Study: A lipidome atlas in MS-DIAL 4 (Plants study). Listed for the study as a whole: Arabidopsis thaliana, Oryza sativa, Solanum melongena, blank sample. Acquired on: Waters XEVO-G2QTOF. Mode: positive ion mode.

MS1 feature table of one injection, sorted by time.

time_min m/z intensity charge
13.95 215.021 3.4e2 -
13.97 146.981 3.6e2 -
13.97 139.041 3.0e2 -
14.00 144.982 6.4e2 -
14.00 129.104 6.3e2 -
14.00 195.123 3.0e2 -
14.00 111.091 2.8e2 -
14.01 182.984 1.1e3 -
14.03 155.973 6.4e2 -
14.03 129.101 5.1e2 -
14.03 228.195 3.7e2 -
14.04 391.283 6.4e2 -
14.05 190.957 1.2e3 -
14.05 234.059 4.1e2 -
14.05 215.023 7.1e2 -
14.06 171.150 8.8e2 -
14.06 199.173 4.5e2 -
14.06 215.027 4.5e2 -
14.07 172.961 3.6e2 -
14.09 188.960 1.1e3 -
14.09 258.118 3.6e2 -
14.10 171.145 5.4e2 -
14.10 215.025 3.3e2 -
14.11 129.106 2.9e2 -
14.12 391.274 4.1e2 -
14.12 234.057 3.3e2 -
14.12 228.192 3.2e2 -
14.13 182.982 5.9e2 -
14.13 139.043 4.5e2 -
14.14 144.982 5.0e2 -
14.14 144.978 4.0e2 -
14.15 185.087 4.8e2 -
14.16 215.029 2.8e2 -
14.16 199.169 3.4e2 -
14.17 172.956 5.4e2 -
14.17 170.123 6.2e2 -
14.17 228.195 4.1e2 -
14.17 111.091 3.3e2 -
14.18 114.090 3.4e2 -
14.19 215.027 4.8e2 -
